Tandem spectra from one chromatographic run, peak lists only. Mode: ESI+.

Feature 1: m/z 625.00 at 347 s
91.0548(25)
100.0762(35)
105.0341(67)
114.0919(93)
123.0809(25)
149.0235(33)
160.0766(57)
207.0661(46)
229.0484(47)
240.1755(51)
244.2065(47)
252.1758(63)
256.2061(34)
315.1789(27)
413.1214(100)
435.1265(34)
575.8933(46)
576.3943(35)

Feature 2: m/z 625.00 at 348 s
100.0762(43)
105.0338(40)
114.0920(100)
149.0244(32)
160.0767(49)
207.0659(39)
228.1654(31)
229.0483(33)
240.1756(47)
244.2064(58)
252.1749(52)
256.2065(36)
315.1779(28)
413.1219(63)
435.1272(27)
519.2797(36)
575.8942(48)
576.3957(35)

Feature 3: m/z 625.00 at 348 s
100.0762(35)
114.0918(100)
123.0811(29)
149.0239(33)
160.0769(52)
207.0662(40)
210.1483(25)
221.1280(37)
240.1756(53)
244.2061(61)
252.1749(43)
256.2063(36)
303.2071(51)
413.1223(31)
513.1382(30)
519.2769(47)
575.8945(52)
576.3949(36)

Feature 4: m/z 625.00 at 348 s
114.0920(100)
123.0806(29)
149.0241(35)
160.0765(47)
207.0661(36)
210.1474(28)
221.1284(59)
222.1301(34)
240.1752(60)
244.2065(70)
252.1756(47)
256.2065(37)
303.2074(90)
513.1374(39)
519.2781(39)
575.8941(51)
576.3940(33)
604.3352(49)

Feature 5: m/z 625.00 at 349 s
114.0919(92)
149.0244(40)
160.0765(48)
174.0559(32)
207.0663(35)
221.1288(65)
222.1283(49)
240.1760(58)
244.2067(64)
252.1750(36)
256.2058(29)
303.2080(100)
442.2459(28)
513.1376(62)
575.8944(45)
576.3943(28)
604.3348(74)
604.8373(42)

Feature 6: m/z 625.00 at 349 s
114.0919(100)
149.0238(41)
160.0767(58)
174.0555(32)
207.0658(40)
221.1283(54)
222.1288(59)
240.1759(53)
244.2065(80)
252.1752(42)
256.2070(36)
303.2073(78)
442.2459(33)
513.1375(85)
575.8928(41)
576.3952(34)
604.3351(76)
604.8368(38)

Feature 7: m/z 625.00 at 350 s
114.0918(97)
149.0247(38)
160.0759(59)
174.0561(29)
207.0662(47)
221.1278(29)
222.1290(41)
229.0484(36)
240.1753(52)
244.2068(98)
246.2433(40)
252.1748(45)
256.2066(39)
303.2065(46)
513.1376(100)
575.8939(43)
576.3939(29)
604.3344(48)

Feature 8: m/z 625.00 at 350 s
114.0920(99)
123.0805(31)
149.0238(38)
160.0763(57)
207.0657(50)
210.1488(25)
229.0490(45)
240.1750(58)
244.2065(100)
246.2431(75)
252.1758(44)
256.2066(40)
265.1068(27)
435.1268(38)
479.1537(31)
513.1374(76)
575.8929(34)
576.3936(28)

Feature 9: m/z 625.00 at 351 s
114.0917(94)
123.0811(35)
149.0240(41)
160.0762(52)
207.0663(60)
229.0480(55)
240.1756(76)
244.2067(89)
246.2433(100)
252.1760(54)
256.2073(46)
265.1076(29)
293.1719(28)
435.1271(46)
479.1542(31)
513.1374(55)
575.8939(33)
576.3948(26)

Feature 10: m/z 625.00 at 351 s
114.0916(100)
123.0808(36)
149.0239(49)
160.0761(58)
207.0663(59)
210.1484(30)
229.0479(56)
240.1756(79)
244.2064(71)
246.2431(80)
252.1749(60)
256.2061(48)
265.1073(34)
293.1726(33)
435.1259(39)
479.1540(35)
513.1367(30)
575.8923(31)

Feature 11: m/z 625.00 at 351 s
114.0917(100)
123.0812(29)
149.0237(52)
160.0761(61)
207.0658(53)
210.1480(28)
229.0485(42)
234.1291(26)
240.1753(70)
244.2062(55)
246.2439(46)
252.1751(71)
256.2060(43)
265.1073(27)
293.1727(35)
435.1277(28)
479.1535(30)
575.8935(28)

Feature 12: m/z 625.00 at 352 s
114.0918(100)
123.0814(27)
149.0239(52)
160.0763(71)
207.0658(51)
210.1473(28)
228.1640(28)
229.0476(27)
234.1272(28)
240.1751(60)
244.2064(55)
252.1751(71)
256.2064(40)
265.1079(29)
293.1725(31)
363.1411(27)
479.1538(28)
575.8926(26)

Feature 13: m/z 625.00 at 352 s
114.0921(100)
117.0588(21)
123.0812(24)
149.0241(60)
160.0763(77)
207.0664(50)
210.1480(27)
228.1620(25)
240.1751(53)
244.2065(49)
252.1755(69)
256.2065(39)
265.1075(26)
293.1738(23)
363.1431(40)
479.1527(26)
575.8940(23)
610.4519(21)

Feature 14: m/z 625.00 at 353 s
114.0919(100)
117.0582(24)
123.0810(24)
149.0240(71)
160.0762(90)
207.0655(55)
210.1495(27)
228.1626(25)
240.1757(59)
244.2065(52)
252.1754(69)
256.2064(41)
265.1072(31)
279.0945(21)
363.1425(43)
479.1544(28)
519.2780(21)
610.4533(21)

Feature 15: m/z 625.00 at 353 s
91.0544(22)
114.0917(100)
117.0584(27)
123.0806(25)
149.0233(78)
160.0762(88)
207.0662(57)
210.1491(29)
228.1625(22)
240.1755(67)
244.2071(58)
252.1752(61)
256.2071(36)
265.1081(29)
363.1421(48)
403.1004(21)
479.1537(29)
519.2765(27)

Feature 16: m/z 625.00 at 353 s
91.0549(21)
114.0920(100)
117.0593(35)
123.0817(27)
145.0535(23)
149.0240(73)
160.0765(87)
207.0658(58)
210.1490(29)
228.1630(21)
240.1758(69)
244.2063(56)
252.1758(64)
256.2061(39)
265.1083(27)
363.1433(43)
403.1016(25)
479.1539(25)

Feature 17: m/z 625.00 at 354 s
105.0340(46)
114.0918(100)
117.0581(40)
123.0805(27)
149.0238(73)
160.0762(96)
207.0658(57)
210.1472(31)
240.1756(77)
244.2064(63)
252.1266(34)
252.1749(62)
256.2071(48)
321.1683(26)
363.1425(36)
403.1006(34)
413.1210(47)
464.2607(30)

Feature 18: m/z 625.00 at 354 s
105.0341(66)
114.0918(100)
117.0581(33)
123.0808(26)
149.0240(58)
160.0763(84)
207.0664(60)
228.1621(26)
229.0477(25)
240.1754(64)
244.2063(54)
252.1264(40)
252.1755(47)
256.2066(40)
291.0846(26)
403.1018(33)
413.1219(76)
464.2598(35)

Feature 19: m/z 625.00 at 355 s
105.0338(84)
114.0917(97)
149.0239(59)
160.0758(68)
207.0661(60)
210.1483(27)
219.1744(29)
229.0480(30)
240.1754(57)
244.2063(57)
252.1260(34)
252.1750(44)
256.2068(45)
291.0847(36)
403.1009(41)
413.1213(100)
464.2593(40)
563.3034(35)

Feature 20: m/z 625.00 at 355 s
105.0340(84)
114.0921(100)
149.0233(72)
160.0763(66)
203.1432(50)
207.0654(62)
219.1750(61)
229.0477(40)
240.1757(54)
244.2063(61)
252.1748(49)
256.2058(50)
291.0845(32)
403.1004(51)
413.1214(96)
464.2593(37)
557.1638(60)
563.3041(33)

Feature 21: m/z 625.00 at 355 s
105.0340(37)
114.0917(70)
119.0859(20)
149.0240(69)
160.0761(43)
203.1431(45)
207.0661(51)
219.1749(62)
228.1656(23)
229.0475(32)
240.1758(36)
244.2061(46)
252.1757(37)
256.2066(34)
403.1003(51)
413.1210(40)
557.1641(100)
558.1679(24)

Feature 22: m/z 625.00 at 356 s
105.0339(13)
114.0920(42)
149.0241(43)
160.0766(26)
203.1432(25)
207.0661(31)
219.1749(32)
228.1668(14)
229.0484(21)
240.1755(23)
244.2065(30)
252.1756(23)
254.1913(12)
256.2065(25)
403.1013(29)
413.1219(12)
557.1640(100)
558.1672(27)

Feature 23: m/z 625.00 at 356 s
114.0920(30)
123.0813(9)
149.0240(28)
160.0765(18)
203.1439(12)
207.0668(21)
209.0720(8)
210.1481(8)
219.1749(17)
228.1618(7)
229.0486(11)
240.1759(17)
244.2065(21)
252.1750(16)
256.2066(17)
403.1012(17)
557.1641(100)
558.1667(26)

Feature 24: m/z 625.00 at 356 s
114.0920(23)
123.0813(7)
149.0238(18)
160.0759(15)
181.0779(8)
207.0661(13)
209.0718(10)
229.0479(6)
240.1750(14)
244.2066(13)
252.1753(11)
256.2065(13)
321.1682(6)
363.1425(6)
385.2091(9)
403.1010(8)
557.1630(100)
558.1661(28)

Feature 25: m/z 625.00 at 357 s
114.0920(16)
123.0811(4)
149.0237(12)
160.0763(10)
181.0783(6)
207.0660(8)
209.0719(9)
210.1494(5)
240.1753(10)
244.2071(10)
252.1753(8)
254.1910(4)
256.2062(10)
385.2101(6)
403.1010(5)
557.1639(100)
558.1674(25)
559.1706(5)

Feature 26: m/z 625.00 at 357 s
114.0920(14)
149.0239(10)
160.0762(9)
181.0773(5)
207.0660(8)
209.0724(8)
240.1758(8)
244.2066(9)
252.1756(7)
254.1910(8)
256.1001(5)
256.2067(10)
257.1049(6)
271.1243(8)
403.1011(5)
557.1640(100)
558.1669(26)
559.1697(6)

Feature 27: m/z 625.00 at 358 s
114.0921(18)
149.0236(15)
160.0765(14)
207.0662(11)
209.0723(8)
240.1754(9)
244.2063(12)
252.1760(10)
254.1915(19)
256.1004(17)
256.2066(13)
257.1061(14)
269.1077(14)
271.1236(34)
351.2128(12)
513.1381(9)
557.1636(100)
558.1669(26)

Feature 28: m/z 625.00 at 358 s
114.0921(23)
149.0241(21)
160.0762(20)
207.0660(15)
244.2064(18)
254.1912(30)
256.1003(40)
256.2067(17)
257.1062(27)
269.1080(40)
270.1140(18)
271.1234(100)
272.1269(20)
351.2137(30)
403.1011(15)
513.1376(19)
557.1637(72)
558.1670(16)

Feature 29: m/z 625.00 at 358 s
114.0921(16)
149.0238(15)
160.0765(15)
207.0663(13)
244.2063(13)
254.1910(18)
256.1004(34)
256.2070(13)
257.1060(20)
269.1082(40)
270.1137(18)
271.1236(100)
272.1266(20)
351.2138(36)
367.1812(14)
403.1009(12)
513.1383(19)
557.1644(21)

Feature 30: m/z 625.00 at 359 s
91.0545(14)
114.0916(18)
149.0237(16)
160.0761(17)
207.0658(15)
254.1910(15)
256.1002(33)
256.2068(14)
257.1059(18)
269.1080(41)
270.1139(18)
271.1235(100)
272.1268(20)
351.2137(84)
352.2179(16)
367.1799(35)
403.1014(15)
513.1382(23)

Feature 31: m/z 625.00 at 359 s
91.0545(14)
105.0704(15)
114.0916(9)
119.0858(11)
131.0853(8)
133.1008(11)
160.0760(9)
207.0657(8)
256.1002(12)
269.1081(15)
271.1237(37)
275.2016(17)
351.2143(100)
352.2177(20)
367.1800(40)
368.1836(8)
383.1516(10)
513.1376(10)

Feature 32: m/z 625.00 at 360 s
91.0547(13)
105.0703(14)
115.0548(6)
117.0695(6)
119.0861(10)
131.0859(8)
133.1011(11)
145.1015(7)
147.1170(6)
271.1239(11)
275.2016(20)
351.2140(100)
352.2173(21)
367.1800(41)
368.1835(8)
373.1966(7)
383.1520(10)
389.2520(6)

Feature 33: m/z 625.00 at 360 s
91.0546(13)
105.0704(15)
115.0549(6)
117.0690(6)
119.0857(10)
131.0855(8)
133.1013(11)
145.1012(7)
147.1171(7)
267.0681(6)
275.2017(20)
351.2142(100)
352.2174(22)
367.1798(39)
368.1837(7)
373.1958(6)
383.1519(10)
389.2520(7)

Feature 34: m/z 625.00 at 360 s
91.0545(12)
105.0704(15)
115.0548(5)
117.0689(6)
119.0860(10)
131.0858(8)
133.1012(11)
145.1016(6)
147.1174(6)
267.0688(6)
275.2013(20)
351.2143(100)
352.2177(21)
367.1800(37)
368.1835(7)
373.1968(6)
383.1523(9)
389.2515(7)

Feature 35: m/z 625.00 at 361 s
91.0549(13)
105.0702(14)
114.0918(6)
117.0689(6)
119.0860(10)
131.0857(7)
133.1008(11)
145.1010(6)
252.1750(7)
256.2064(6)
275.2014(18)
351.2143(100)
352.2175(20)
367.1801(39)
368.1832(7)
373.1967(6)
383.1523(10)
389.2514(11)

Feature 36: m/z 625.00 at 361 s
91.0548(13)
105.0701(13)
114.0919(13)
119.0856(11)
131.0856(8)
133.1011(11)
160.0762(10)
244.2064(10)
252.1752(11)
256.2064(11)
275.2020(17)
351.2142(100)
352.2185(20)
367.1802(38)
368.1839(7)
383.1523(9)
389.2520(25)
563.3058(7)

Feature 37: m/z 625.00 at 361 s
91.0546(17)
105.0703(17)
114.0916(33)
119.0862(13)
160.0764(22)
207.0650(13)
244.2070(26)
252.1755(23)
254.1913(15)
256.2061(25)
275.2021(16)
351.2141(100)
352.2184(19)
367.1803(41)
389.2514(71)
390.2542(13)
563.3034(16)
601.1906(21)

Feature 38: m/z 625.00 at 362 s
91.0545(12)
114.0921(35)
160.0759(22)
207.0663(14)
240.1761(15)
244.2067(30)
252.1755(22)
254.1906(13)
256.2069(27)
266.1895(15)
351.2142(37)
367.1809(16)
389.2518(88)
390.2550(16)
563.3030(11)
576.3864(12)
601.1901(100)
602.1935(31)

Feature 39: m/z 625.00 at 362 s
114.0918(13)
149.0237(5)
160.0758(7)
207.0661(5)
240.1762(6)
244.2066(11)
252.1750(7)
254.1921(5)
256.2067(11)
266.1909(4)
335.1833(4)
351.2137(7)
389.2516(34)
390.2548(6)
576.3879(4)
601.1900(100)
602.1937(30)
603.1974(7)

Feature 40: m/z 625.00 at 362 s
114.0919(7)
149.0239(4)
160.0766(4)
240.1753(3)
244.2061(5)
252.1749(4)
256.2061(6)
266.1748(3)
335.1846(3)
351.2142(3)
389.2511(18)
390.2547(3)
471.1847(3)
601.1896(100)
601.4374(3)
602.1931(28)
603.1964(7)
617.1635(4)

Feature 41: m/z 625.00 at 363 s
114.0919(5)
135.0818(2)
149.0236(3)
160.0766(3)
240.1753(2)
244.2063(3)
252.1754(2)
256.2063(4)
266.1790(4)
351.2128(2)
389.2514(14)
390.2550(3)
471.1841(2)
601.1898(100)
601.4376(4)
602.1939(29)
603.1960(7)
617.1641(4)

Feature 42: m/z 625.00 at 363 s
114.0918(3)
149.0233(3)
160.0763(2)
244.2061(2)
254.1917(2)
256.2065(3)
351.2124(2)
389.2516(12)
390.2544(2)
601.1895(100)
601.4374(4)
602.1931(31)
603.1954(7)
617.1635(4)

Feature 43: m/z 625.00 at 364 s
114.0920(3)
149.0233(4)
160.0759(2)
254.1906(3)
256.2060(3)
351.2127(3)
389.2510(10)
427.2674(5)
473.1449(2)
477.2101(2)
601.1904(100)
602.1929(29)
603.1969(5)
617.1633(5)

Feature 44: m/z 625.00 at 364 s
114.0919(2)
149.0233(3)
254.1912(3)
256.2058(2)
389.2511(7)
427.2666(10)
428.2698(2)
477.2105(2)
601.1900(100)
602.1938(26)
603.1973(6)
617.1635(4)

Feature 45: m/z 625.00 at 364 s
114.0920(4)
149.0237(4)
160.0756(2)
254.1911(5)
256.2064(3)
351.2126(3)
389.2512(9)
427.2669(28)
428.2705(6)
473.1452(2)
477.2101(3)
601.1896(100)
601.4375(4)
602.1931(30)
603.1957(7)
617.1632(4)

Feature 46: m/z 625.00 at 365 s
114.0920(7)
149.0241(4)
160.0760(4)
244.2057(3)
254.1918(7)
256.2061(6)
258.2224(4)
351.2130(3)
389.2515(15)
427.2669(57)
428.2708(12)
477.2124(3)
589.2266(3)
601.1897(100)
601.4374(3)
602.1935(29)
603.1959(7)
617.1642(4)

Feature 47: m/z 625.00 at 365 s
114.0918(15)
149.0236(5)
160.0762(10)
207.0662(5)
222.1271(6)
236.1435(6)
244.2063(9)
252.1751(9)
254.1912(10)
256.2058(13)
258.2218(10)
389.2511(30)
390.2542(5)
427.2668(100)
428.2701(22)
589.2259(6)
601.1893(90)
602.1937(27)

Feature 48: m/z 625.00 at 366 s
114.0916(29)
160.0759(19)
207.0650(9)
210.1481(10)
222.1271(14)
236.1434(10)
244.2057(16)
252.1752(15)
254.1904(16)
256.2061(25)
258.2222(17)
266.1917(11)
389.2509(46)
390.2563(9)
427.2665(100)
428.2703(22)
601.1895(54)
602.1933(13)

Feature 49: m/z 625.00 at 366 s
114.0919(68)
160.0758(42)
210.1482(20)
222.1280(35)
244.2065(38)
252.1753(32)
254.1913(31)
256.2065(56)
258.2221(43)
266.1930(22)
268.2086(20)
389.2511(79)
406.3037(20)
427.2669(100)
428.2718(23)
441.2111(20)
601.1912(34)
619.4410(23)

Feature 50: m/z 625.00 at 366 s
114.0920(100)
123.0810(29)
160.0763(65)
207.0660(32)
210.1492(26)
222.1279(39)
228.1633(28)
244.2063(50)
252.1748(35)
254.1904(38)
256.2066(79)
258.2216(50)
266.1918(34)
268.2089(28)
389.2514(82)
427.2672(64)
441.2105(43)
619.4415(77)

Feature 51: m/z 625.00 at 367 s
114.0919(75)
123.0807(20)
135.0810(24)
160.0763(48)
207.0656(23)
222.1283(20)
244.2059(33)
252.1763(28)
254.1907(29)
256.2065(57)
258.2217(41)
266.1926(25)
268.2097(22)
389.2509(41)
427.2667(48)
441.2103(35)
619.4398(100)
620.4440(35)

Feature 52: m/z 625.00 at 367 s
114.0920(53)
135.0812(20)
160.0763(36)
207.0665(20)
244.2065(24)
252.1758(23)
254.1916(24)
256.2067(40)
258.2219(31)
266.1929(25)
268.2091(16)
389.2493(23)
427.2663(43)
441.2094(18)
506.3564(30)
607.3298(19)
619.4405(100)
620.4432(33)

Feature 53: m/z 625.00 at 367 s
114.0920(67)
135.0809(25)
160.0761(45)
207.0661(21)
244.2059(25)
252.1760(34)
254.1910(30)
256.2062(48)
258.2223(38)
266.1935(27)
268.2085(22)
389.2503(20)
427.2677(52)
506.3574(90)
507.3608(25)
607.3303(37)
619.4410(100)
620.4440(30)

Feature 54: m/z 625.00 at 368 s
114.0918(45)
135.0815(14)
160.0762(35)
207.0660(15)
244.2059(18)
252.1749(23)
254.1913(25)
256.2065(34)
258.2220(26)
266.1992(28)
279.0939(15)
427.2660(25)
506.3570(100)
507.3605(28)
530.2996(18)
563.3050(17)
607.3306(28)
619.4404(44)

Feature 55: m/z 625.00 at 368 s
114.0919(44)
160.0762(43)
207.0663(14)
242.0674(17)
244.2061(19)
252.1745(21)
254.1912(27)
256.2065(31)
258.2216(25)
266.1913(15)
266.2096(14)
270.2217(15)
506.3567(100)
507.3594(27)
530.2974(20)
563.3037(18)
607.3303(25)
619.4403(23)

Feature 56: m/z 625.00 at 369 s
114.0918(59)
117.0586(19)
160.0760(65)
242.0671(28)
244.2061(25)
252.1753(25)
254.1917(46)
256.2066(40)
258.2216(39)
266.1904(19)
270.2221(22)
304.0981(23)
506.3567(100)
507.3598(27)
530.2983(26)
563.3037(21)
607.3313(26)
619.4417(26)

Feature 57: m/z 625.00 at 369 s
114.0916(91)
160.0762(100)
201.0474(27)
207.0662(26)
240.1745(30)
242.0675(33)
244.2060(33)
252.1757(34)
254.1920(63)
256.2067(61)
258.2225(62)
266.1918(28)
270.2224(32)
304.1000(41)
506.3569(79)
607.3296(36)
619.4406(75)
620.4423(25)

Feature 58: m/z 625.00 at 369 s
114.0918(62)
130.0668(17)
160.0764(62)
207.0661(17)
240.1749(20)
244.2066(20)
252.1751(19)
254.1928(40)
256.2060(36)
258.2222(36)
266.1934(22)
270.2221(23)
304.0990(17)
433.2769(16)
506.3564(21)
607.3289(26)
619.4404(100)
620.4445(36)

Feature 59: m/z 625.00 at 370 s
84.9606(28)
91.0548(18)
100.1127(17)
114.0921(54)
123.0811(12)
160.0764(42)
240.1761(15)
244.2064(14)
254.1938(29)
256.2079(25)
258.2222(30)
262.1091(15)
266.1940(19)
270.2228(18)
279.0961(14)
607.3328(15)
619.4434(100)
620.4466(32)

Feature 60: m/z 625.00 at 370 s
114.0922(34)
160.0761(30)
201.0481(10)
207.0662(11)
240.1758(10)
244.2066(11)
254.1937(24)
256.2068(21)
258.2224(24)
262.1086(19)
266.1938(16)
270.2221(13)
441.1537(11)
519.3874(10)
597.4587(10)
607.3311(13)
619.4411(100)
620.4444(33)

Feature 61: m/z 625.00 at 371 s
114.0921(44)
123.0807(13)
149.0242(13)
160.0763(36)
207.0656(13)
244.2070(13)
254.1922(28)
256.2071(25)
258.2224(35)
262.1086(26)
266.1920(18)
270.2223(18)
349.1975(13)
433.2796(15)
519.3883(13)
607.3329(15)
619.4413(100)
620.4442(34)

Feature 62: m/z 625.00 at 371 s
91.0547(20)
114.0921(68)
149.0235(19)
160.0766(52)
207.0657(23)
244.2071(20)
254.1913(41)
256.2069(41)
258.2220(57)
262.1085(29)
266.1919(33)
268.2083(21)
270.2222(30)
367.2373(19)
433.2776(20)
607.3294(30)
619.4416(100)
620.4434(32)

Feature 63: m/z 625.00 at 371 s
91.0548(34)
114.0922(100)
123.0814(31)
130.0654(31)
160.0764(78)
207.0668(44)
252.1743(31)
254.1913(63)
256.2065(58)
258.2232(96)
265.1078(40)
266.1937(56)
270.2222(44)
279.0938(32)
329.1372(30)
461.1430(48)
607.3287(38)
619.4400(67)

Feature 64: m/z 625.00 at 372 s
91.0552(42)
114.0922(100)
128.0622(30)
149.0237(33)
160.0760(84)
207.0667(56)
252.1756(36)
254.1919(63)
256.2065(62)
258.2223(92)
265.1084(60)
266.1931(61)
268.2102(36)
270.2216(51)
329.1366(62)
379.2368(40)
461.1428(73)
607.3315(36)

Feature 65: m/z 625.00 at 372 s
91.0542(37)
114.0919(95)
123.0817(31)
130.0657(33)
160.0760(75)
207.0656(52)
252.1749(37)
254.1915(56)
256.2060(53)
258.2224(86)
265.1077(71)
266.1932(59)
270.2227(55)
329.1366(100)
379.2379(47)
461.1418(81)
552.3104(34)
615.2420(44)

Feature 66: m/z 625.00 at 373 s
91.0547(30)
114.0922(68)
115.0545(24)
160.0764(56)
207.0664(44)
252.1757(26)
254.1927(42)
256.2067(37)
258.2229(56)
262.1819(26)
265.1079(52)
266.1928(42)
270.2224(43)
329.1372(100)
379.2385(52)
461.1429(70)
552.3104(27)
615.2416(65)

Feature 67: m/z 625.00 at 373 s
91.0548(29)
114.0922(55)
128.0608(23)
160.0763(45)
207.0659(33)
254.1920(35)
256.2070(32)
258.2220(46)
262.1798(23)
265.1076(41)
266.1921(33)
270.2220(42)
329.1369(100)
379.2375(50)
461.1435(57)
519.3889(28)
615.2420(99)
616.2455(31)

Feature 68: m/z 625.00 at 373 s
91.0550(21)
114.0917(44)
123.0813(16)
160.0765(32)
207.0662(24)
254.1909(29)
256.2060(22)
258.2223(36)
265.1077(27)
266.1919(28)
270.2216(48)
329.1367(77)
379.2368(32)
461.1429(46)
519.3888(31)
615.2422(100)
616.2452(31)
619.4416(17)

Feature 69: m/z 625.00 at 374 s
91.0543(21)
114.0919(51)
128.0616(17)
160.0765(41)
207.0663(23)
254.1920(40)
256.2059(28)
258.2221(40)
265.1075(23)
266.1926(32)
270.2225(67)
329.1369(74)
379.2382(22)
461.1435(48)
519.3890(32)
615.2425(100)
616.2461(31)
619.4412(43)

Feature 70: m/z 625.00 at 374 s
114.0920(72)
149.0241(26)
160.0765(52)
207.0662(33)
254.1911(51)
256.2060(35)
258.2223(59)
265.1076(30)
266.1931(50)
270.2224(94)
329.1368(72)
406.3041(27)
461.1427(63)
519.3884(30)
615.2419(84)
616.2465(27)
619.4407(100)
620.4439(32)

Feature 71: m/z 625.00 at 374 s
114.0920(70)
149.0237(32)
160.0764(50)
201.0480(21)
207.0657(35)
238.1594(24)
254.1918(46)
256.2070(32)
258.2220(56)
262.1075(67)
265.1080(36)
266.1924(41)
270.2218(75)
329.1364(38)
461.1423(67)
615.2428(39)
619.4404(100)
620.4437(35)

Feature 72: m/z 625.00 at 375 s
114.0920(38)
149.0241(31)
160.0761(29)
207.0660(22)
216.1030(17)
238.1593(17)
254.1911(20)
256.2076(17)
258.2224(33)
262.1084(100)
263.1126(17)
265.1080(24)
266.1925(23)
270.2227(37)
347.1944(16)
461.1426(47)
607.3295(15)
619.4401(40)

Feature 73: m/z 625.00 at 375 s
114.0921(20)
149.0240(24)
160.0762(14)
207.0660(13)
216.1025(15)
254.1916(11)
258.2224(19)
262.1084(100)
263.1120(15)
265.1085(17)
266.1917(10)
270.2228(16)
347.1951(14)
393.2040(10)
415.1848(16)
461.1435(29)
607.3317(11)
619.4405(12)

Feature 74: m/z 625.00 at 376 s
114.0922(15)
149.0241(24)
160.0761(12)
207.0659(11)
216.1025(15)
254.1916(10)
257.1071(7)
258.2225(16)
262.1082(100)
263.1114(15)
265.1082(16)
266.1917(9)
270.2226(11)
347.1954(14)
393.2025(10)
415.1852(18)
461.1427(24)
607.3306(10)

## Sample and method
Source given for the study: cover crops
Preparation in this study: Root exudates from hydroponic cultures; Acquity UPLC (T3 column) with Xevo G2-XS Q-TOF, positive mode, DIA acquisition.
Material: root exudate
Method: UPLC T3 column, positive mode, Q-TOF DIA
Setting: hydroponic
Dataset: CoverCrop RootExudates LCMS/MS DIA
